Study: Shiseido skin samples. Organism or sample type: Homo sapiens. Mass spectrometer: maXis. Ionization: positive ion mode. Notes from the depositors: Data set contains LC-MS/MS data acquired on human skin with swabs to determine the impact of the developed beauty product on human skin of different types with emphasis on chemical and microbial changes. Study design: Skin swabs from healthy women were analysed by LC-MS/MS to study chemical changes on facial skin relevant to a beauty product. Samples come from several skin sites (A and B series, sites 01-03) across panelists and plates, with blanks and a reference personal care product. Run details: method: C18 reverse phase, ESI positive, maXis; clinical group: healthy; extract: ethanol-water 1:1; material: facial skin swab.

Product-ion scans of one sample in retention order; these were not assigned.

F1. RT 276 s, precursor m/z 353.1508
#MZ;Relative intensity
115.058;5
174.056;8
213.975;10
233.113;7
260.810;3
277.225;6
290.897;9
296.069;3
300.906;8
307.103;5
312.908;3
337.095;4
341.254;4
343.220;9
344.919;7
353.155;100

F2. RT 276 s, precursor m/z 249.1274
#MZ;Relative intensity
115.074;19
121.038;19
172.874;20
176.955;60
177.895;31
185.014;18
194.918;44
194.956;24
211.988;14
228.944;41
229.997;35
230.995;34
231.123;25
240.128;41
240.229;100
241.121;33
242.231;27
249.125;52

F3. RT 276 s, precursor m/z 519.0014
#MZ;Relative intensity
103.078;44
133.082;43
147.099;27
177.112;31
190.052;28
228.935;35
235.136;30
250.161;36
307.274;36
345.063;30
451.145;31
484.991;35
498.483;72
498.986;29
507.492;100
508.004;57
511.969;31
516.620;31

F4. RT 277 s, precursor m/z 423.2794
#MZ;Relative intensity
123.114;4
161.101;4
174.011;4
177.123;4
183.172;4
191.123;6
237.079;4
240.231;100
241.233;13
292.885;4
297.190;4
310.960;5
368.843;4
368.878;4
379.189;4
388.895;4
405.323;4
423.283;38

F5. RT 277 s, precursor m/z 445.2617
#MZ;Relative intensity
103.077;68
121.101;59
202.943;58
221.126;53
240.232;100
244.902;46
288.886;41
316.305;59
316.915;47
371.892;58
389.819;46
391.244;42
392.394;57
410.899;54
420.386;51
437.207;60
443.261;56
443.324;48

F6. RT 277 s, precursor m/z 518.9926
#MZ;Relative intensity
89.056;27
103.073;100
121.088;27
133.085;36
147.100;85
294.826;34
321.925;24
353.866;24
402.194;34
415.838;27
417.488;35
461.303;26
472.232;34
480.481;26
481.292;26
487.203;25
498.496;45
507.493;51

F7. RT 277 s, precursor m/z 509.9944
#MZ;Relative intensity
103.074;100
111.079;26
133.085;43
147.102;65
161.115;29
184.102;30
189.035;28
276.223;29
302.859;29
339.940;28
422.341;26
439.269;26
445.798;26
498.657;32
498.991;55
507.494;39
507.541;26
508.009;25

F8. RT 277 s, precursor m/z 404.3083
#MZ;Relative intensity
103.073;10
117.090;9
129.086;8
136.119;7
174.063;7
191.123;7
195.913;7
236.158;7
254.181;7
266.865;11
268.188;8
286.911;10
309.156;8
314.369;8
320.878;10
370.893;8
388.889;17
404.311;100

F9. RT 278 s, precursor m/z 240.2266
#MZ;Relative intensity
179.146;6
183.172;7
195.905;10
209.143;10
226.121;10
240.230;100

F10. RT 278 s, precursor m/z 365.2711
#MZ;Relative intensity
95.084;53
202.953;49
227.014;33
229.125;43
235.861;38
240.228;100
258.902;40
269.098;38
277.100;23
307.271;32
318.108;77
321.125;78
321.395;26
344.984;39
349.218;25
350.229;34
358.174;56
362.973;53

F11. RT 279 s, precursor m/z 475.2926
#MZ;Relative intensity
103.075;100
117.087;42
133.086;42
147.100;73
173.084;27
205.141;50
233.078;33
245.904;36
253.165;26
327.196;28
367.241;38
372.844;34
373.218;25
389.804;26
393.925;32
411.738;28
415.364;26
427.349;31

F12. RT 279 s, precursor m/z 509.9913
#MZ;Relative intensity
103.075;100
117.091;15
147.100;35
148.105;18
169.116;14
177.110;18
187.113;12
199.130;13
222.143;13
275.997;12
348.203;13
421.279;16
433.834;12
498.486;34
507.500;45
507.997;21
508.242;13
508.278;15

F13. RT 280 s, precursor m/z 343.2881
#MZ;Relative intensity
123.124;3
138.017;2
165.167;2
197.041;3
240.231;100
241.234;33
242.243;2
251.838;3
280.083;2

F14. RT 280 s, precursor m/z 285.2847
#MZ;Relative intensity
86.115;4
90.974;5
111.119;4
154.990;4
169.100;4
183.172;4
193.945;4
213.010;5
229.029;4
230.929;3
240.231;100
241.238;7
243.015;3
246.083;4
257.050;5
257.132;5
266.906;4
267.090;4

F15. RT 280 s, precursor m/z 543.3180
#MZ;Relative intensity
102.067;4
103.074;9
117.092;17
129.091;4
133.085;8
147.105;11
177.112;4
234.856;4
253.150;6
349.992;4
360.378;4
367.654;4
383.689;4
441.992;4
445.811;4
540.842;10
541.319;5
543.322;100

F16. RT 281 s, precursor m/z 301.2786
#MZ;Relative intensity
240.231;100
241.233;10

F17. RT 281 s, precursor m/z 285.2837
#MZ;Relative intensity
86.101;6
139.105;3
167.053;2
175.089;6
204.909;3
216.922;4
240.232;49
240.275;3
241.234;13
245.905;4
250.172;6
257.069;4
261.948;3
262.917;4
266.952;3
267.104;7
267.266;3
285.287;100

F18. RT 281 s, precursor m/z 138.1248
#MZ;Relative intensity
82.066;22
84.961;38
95.080;12
96.080;21
102.968;100
103.019;2
110.095;17
120.979;71
121.036;17
138.125;54

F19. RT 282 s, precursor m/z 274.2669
#MZ;Relative intensity
105.055;56
106.060;100
116.981;82
194.122;69
206.138;21
215.122;81
241.947;80
257.283;34
261.091;79
272.154;50

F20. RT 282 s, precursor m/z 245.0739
#MZ;Relative intensity
131.976;47
204.090;70
211.933;100

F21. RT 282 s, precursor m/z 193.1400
#MZ;Relative intensity
83.072;100
84.079;18
96.084;14
121.096;14
158.968;20
174.975;44
175.038;21
176.978;49
185.044;4
188.956;15
193.141;13

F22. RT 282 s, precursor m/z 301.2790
#MZ;Relative intensity
240.232;100
241.237;19
283.181;2

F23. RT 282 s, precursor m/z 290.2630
#MZ;Relative intensity
86.062;3
88.078;12
133.067;18
137.135;11
194.901;10
195.038;13
212.060;3
220.940;7
234.964;3
242.245;100
248.006;15
254.874;9
255.253;5
257.895;11
271.116;9
272.922;7
273.004;11
288.287;19

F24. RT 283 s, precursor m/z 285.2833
#MZ;Relative intensity
173.929;13
240.231;100
241.246;19
241.890;9
245.065;8
248.869;7
267.907;8
269.163;6
269.924;12
270.200;9
271.926;9

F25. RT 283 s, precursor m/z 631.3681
#MZ;Relative intensity
87.038;7
101.058;12
103.076;11
133.086;14
147.101;16
161.117;9
177.111;6
221.140;7
246.139;7
247.126;7
298.146;7
479.788;6
608.552;7
628.367;7
628.868;12
629.372;9
629.414;7
631.376;100

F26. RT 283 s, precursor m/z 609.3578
#MZ;Relative intensity
91.077;24
103.074;47
117.090;43
133.081;23
161.116;51
255.131;21
262.924;21
300.905;24
341.701;20
359.877;28
449.272;35
471.559;20
513.044;20
539.271;23
571.249;28
600.894;21
606.366;23
606.884;100

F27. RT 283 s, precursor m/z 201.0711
#MZ;Relative intensity
173.057;11
177.963;12
182.982;17
187.952;18
201.072;100

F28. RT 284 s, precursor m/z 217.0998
#MZ;Relative intensity
105.035;55
190.105;24
191.086;95
200.922;100

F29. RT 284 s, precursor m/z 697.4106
#MZ;Relative intensity
103.079;16
160.089;8
228.142;8
295.076;9
305.195;10
324.876;8
447.810;8
448.926;11
539.783;11
542.543;8
597.696;10
598.336;8
625.265;12
630.706;9
649.873;8
694.929;23
695.432;25
697.416;100

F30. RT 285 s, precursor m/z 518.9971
#MZ;Relative intensity
103.074;63
133.082;42
140.094;39
177.109;33
298.203;35
336.836;45
340.944;28
342.919;47
432.086;28
444.784;42
453.945;32
472.434;51
481.298;36
487.811;31
498.487;79
507.501;100
516.965;43
517.311;45

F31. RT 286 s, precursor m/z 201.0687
#MZ;Relative intensity
97.032;13
101.991;12
105.034;8
178.945;14
182.938;11
184.980;8
201.072;100

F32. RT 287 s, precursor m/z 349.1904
#MZ;Relative intensity
97.099;55
101.057;38
119.095;47
159.026;39
185.134;35
221.096;62
270.917;50
281.893;40
289.222;100
297.705;40
301.051;48
307.918;45
314.203;37
318.878;36
325.378;60
338.890;47
339.167;40
339.870;36

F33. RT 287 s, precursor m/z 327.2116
#MZ;Relative intensity
147.113;13
151.108;17
163.108;18
185.028;21
193.123;14
209.138;14
221.120;20
262.997;13
263.200;100
273.159;10
291.178;19
291.907;29
301.927;17
308.898;13
309.199;24
310.209;11
323.229;25
327.208;28

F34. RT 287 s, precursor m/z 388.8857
#MZ;Relative intensity
133.082;41
201.013;31
284.887;63
307.841;47
314.849;57
315.844;40
316.843;35
329.207;60
334.863;70
340.369;41
340.863;68
348.863;65
352.864;44
371.168;35
371.878;40
375.919;54
378.388;33
388.889;100

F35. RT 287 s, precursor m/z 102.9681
#MZ;Relative intensity
84.959;57
88.023;100
92.014;4
97.027;34

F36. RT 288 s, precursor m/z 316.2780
#MZ;Relative intensity
170.194;2
197.191;12
214.217;4
248.235;2
250.251;12
260.239;3
278.247;3
280.261;100
281.264;9
282.275;3
298.271;13
299.272;6
308.976;2
316.281;13

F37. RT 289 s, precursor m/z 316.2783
#MZ;Relative intensity
95.085;3
97.099;2
151.146;2
197.190;11
214.211;3
248.236;4
250.252;20
251.249;4
278.247;5
280.263;100
281.264;18
289.887;2
298.274;21
299.278;7

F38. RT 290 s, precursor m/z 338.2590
#MZ;Relative intensity
115.087;52
145.048;63
160.095;82
194.903;47
203.123;61
245.069;73
249.073;37
273.896;48
326.911;53
329.892;100

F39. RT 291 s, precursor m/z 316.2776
#MZ;Relative intensity
87.064;16
165.163;11
197.184;11
197.910;9
199.114;10
207.099;16
233.085;15
248.233;12
255.231;11
260.239;16
278.247;17
280.260;100
281.262;15
298.270;25
298.298;12
298.929;10
307.145;15
316.282;15

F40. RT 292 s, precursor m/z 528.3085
#MZ;Relative intensity
103.073;43
117.094;63
133.084;59
147.103;100
161.118;81
191.126;68
275.162;40
377.213;46
437.297;41
498.475;41
507.500;37
508.006;40
513.013;36
525.324;69
525.816;82
525.855;48
526.331;41
526.358;49

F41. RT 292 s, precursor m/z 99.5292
#MZ;Relative intensity
79.016;19
82.011;20
87.005;22
88.022;100
97.030;21

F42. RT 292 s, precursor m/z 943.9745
#MZ;Relative intensity
330.925;31
373.192;29
424.940;28
542.500;37
595.759;36
682.917;34
688.173;31
761.657;32
769.975;27
796.639;35
822.151;64
851.638;27
854.469;27
872.812;32
908.111;29
930.538;32
940.645;100
941.477;32

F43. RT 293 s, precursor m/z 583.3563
#MZ;Relative intensity
103.077;98
107.072;30
117.088;100
133.089;31
161.116;74
171.137;23
177.107;33
191.130;47
199.094;44
217.090;23
251.166;23
271.149;31
341.208;27
510.450;29
550.324;27
553.948;27
580.831;27
581.310;29

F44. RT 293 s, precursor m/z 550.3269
#MZ;Relative intensity
89.057;6
103.075;8
103.111;6
117.088;8
118.082;5
133.087;11
147.101;14
161.113;9
177.098;7
177.121;13
255.878;5
265.199;5
408.973;5
527.904;5
547.835;6
548.357;6
548.654;6
550.331;100

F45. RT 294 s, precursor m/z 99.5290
#MZ;Relative intensity
79.009;100
82.022;78
82.996;59
88.028;100
97.007;80
97.025;57

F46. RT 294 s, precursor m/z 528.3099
#MZ;Relative intensity
103.077;93
117.089;89
133.086;69
147.102;100
175.138;72
180.105;50
185.052;50
191.126;83
239.141;71
247.083;61
298.165;53
304.837;51
387.228;91
427.337;65
498.487;80
525.815;80
525.967;49
526.310;76

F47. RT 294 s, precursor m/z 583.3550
#MZ;Relative intensity
101.095;50
103.075;100
104.079;58
117.089;51
131.103;67
133.086;59
147.100;88
177.113;49
191.126;50
279.178;45
298.207;43
463.130;53
478.839;45
483.329;50
509.235;55
528.452;50
535.971;47
581.306;59

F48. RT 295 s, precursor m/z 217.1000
#MZ;Relative intensity
105.034;54
152.945;45
175.115;100
188.974;53

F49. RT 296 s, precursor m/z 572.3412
#MZ;Relative intensity
103.075;71
121.032;25
133.095;29
199.129;22
260.024;20
293.193;32
310.908;24
313.096;24
367.797;28
374.847;22
407.229;24
412.461;23
490.785;27
493.995;21
518.854;20
525.331;20
569.337;21
572.346;100

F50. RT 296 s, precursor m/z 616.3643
#MZ;Relative intensity
103.076;13
117.089;27
117.997;15
133.085;15
177.105;13
231.136;16
260.842;13
325.177;13
409.042;13
432.278;13
476.749;19
486.432;19
490.731;13
524.776;13
593.676;14
614.310;14
614.398;16
616.370;100

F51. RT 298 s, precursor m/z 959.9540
#MZ;Relative intensity
167.071;30
331.128;30
372.130;18
437.230;28
449.287;19
490.925;34
495.198;11
662.786;21
758.691;20
776.877;33
793.338;20
800.716;26
860.761;17
887.012;22
907.615;22
908.607;13
944.044;10
959.962;100

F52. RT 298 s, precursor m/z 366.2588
#MZ;Relative intensity
94.071;17
125.096;19
166.926;30
170.086;20
198.111;32
203.060;16
205.078;26
210.114;16
231.124;18
237.105;21
280.186;25
282.910;13
301.866;19
321.118;15
323.924;18
346.804;18
348.253;100
349.030;17

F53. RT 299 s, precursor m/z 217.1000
#MZ;Relative intensity
151.934;8
181.030;12
189.940;11
217.103;100

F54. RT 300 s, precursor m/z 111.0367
#MZ;Relative intensity
77.996;28
88.021;76
92.988;67
97.026;71
99.013;77
100.030;100

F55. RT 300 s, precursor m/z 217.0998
#MZ;Relative intensity
197.081;100
215.425;19

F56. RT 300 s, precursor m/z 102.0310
#MZ;Relative intensity
79.020;22
84.960;61
97.027;100
97.131;8

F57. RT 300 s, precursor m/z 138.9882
#MZ;Relative intensity
84.960;100
102.968;71
102.996;18
120.982;55
137.004;6
138.992;61

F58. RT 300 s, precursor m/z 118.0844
#MZ;Relative intensity
82.012;9
100.997;11
118.087;100

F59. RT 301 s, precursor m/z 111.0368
#MZ;Relative intensity
88.022;100
99.012;76

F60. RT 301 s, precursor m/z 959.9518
#MZ;Relative intensity
231.988;16
451.498;22
467.145;15
646.681;25
702.201;14
708.651;24
726.175;16
742.761;31
750.417;31
808.299;18
857.662;20
867.198;18
875.644;20
894.300;21
942.677;24
955.534;16
957.995;20
959.956;100

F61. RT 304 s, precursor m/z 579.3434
#MZ;Relative intensity
103.075;8
117.089;8
133.088;4
147.099;5
161.117;6
175.143;3
180.103;7
242.143;3
253.141;4
303.177;3
307.955;3
376.834;4
429.259;3
502.091;3
547.016;3
576.877;17
577.380;9
579.352;100

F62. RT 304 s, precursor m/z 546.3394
#MZ;Relative intensity
103.076;96
117.091;100
131.089;26
131.106;24
133.088;32
147.103;45
151.083;20
161.115;47
171.102;30
177.108;47
191.209;23
206.185;20
257.131;20
273.163;21
279.178;21
307.848;21
523.301;19
544.317;22

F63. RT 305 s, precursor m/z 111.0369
#MZ;Relative intensity
79.016;48
79.879;5
82.022;21
87.002;3
88.021;100
96.011;28
97.031;27
99.026;15
100.018;4
105.849;2

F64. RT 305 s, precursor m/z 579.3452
#MZ;Relative intensity
103.075;11
117.092;14
133.084;12
161.115;7
187.134;5
209.130;8
231.182;5
249.166;8
271.170;5
311.196;5
480.269;5
509.231;6
510.104;5
514.304;6
576.346;9
576.837;15
577.381;17
579.353;100

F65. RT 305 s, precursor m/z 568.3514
#MZ;Relative intensity
87.078;39
103.075;99
117.090;100
131.067;42
131.106;61
133.086;87
147.101;73
173.092;40
177.112;92
203.118;34
205.143;58
206.065;38
355.226;38
411.445;39
433.227;40
460.907;45
494.464;44
548.775;37

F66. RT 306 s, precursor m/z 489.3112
#MZ;Relative intensity
103.075;77
117.133;43
133.084;72
147.106;100
161.114;54
167.103;44
181.075;44
189.012;43
207.145;49
221.137;57
321.884;83
336.833;47
399.754;53
406.352;52
451.820;55
456.933;59
468.143;43
489.310;51

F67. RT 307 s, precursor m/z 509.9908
#MZ;Relative intensity
89.062;24
103.077;58
117.090;58
147.099;100
161.119;40
171.097;22
175.138;23
191.138;20
233.172;23
233.894;26
237.182;21
321.926;20
360.106;23
361.225;21
373.218;26
403.233;29
424.818;21
507.497;67

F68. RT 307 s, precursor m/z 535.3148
#MZ;Relative intensity
103.074;100
104.080;57
177.110;58
182.084;53
191.133;50
196.121;50
260.160;61
346.023;70
361.363;66
389.859;83
416.279;50
452.151;52
488.124;50
491.800;52
514.956;82
532.316;56
532.814;72
533.309;74

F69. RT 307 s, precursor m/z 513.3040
#MZ;Relative intensity
117.094;100
133.086;33
147.103;30
191.129;38
194.127;41
281.184;33
315.157;35
336.130;28
350.968;29
358.789;33
361.109;32
368.872;28
390.352;33
428.836;33
456.993;31
486.000;29
491.288;33
508.011;61

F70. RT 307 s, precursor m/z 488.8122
#MZ;Relative intensity
89.058;69
103.077;97
117.096;81
199.085;88
205.140;74
216.130;78
220.153;100
230.926;69
233.131;78
253.123;77
345.195;71
390.163;76
407.228;70
425.064;81
426.805;71
435.841;70
456.001;68
481.934;93

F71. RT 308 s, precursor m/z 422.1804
#MZ;Relative intensity
100.110;100
103.077;64
161.123;29
175.138;26
222.137;23
229.157;27
240.087;26
252.089;23
271.115;29
277.068;23
297.134;26
308.850;24
363.821;29
372.871;33
386.189;25
389.216;28
393.946;33
401.046;26

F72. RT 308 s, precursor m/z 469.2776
#MZ;Relative intensity
259.171;11
263.076;12
270.937;15
292.191;10
312.235;16
343.055;17
374.807;18
382.410;13
398.839;14
403.455;13
417.351;11
420.214;11
420.513;16
431.307;11
445.361;10
453.333;14
459.829;10
469.285;100

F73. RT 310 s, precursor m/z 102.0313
#MZ;Relative intensity
79.016;100
84.961;18
88.024;45
97.028;24

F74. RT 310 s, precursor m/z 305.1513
#MZ;Relative intensity
194.091;7
245.086;9
261.136;9
275.157;9
279.071;14
284.954;11
285.276;9
288.936;15
290.176;9
295.912;7
305.154;100
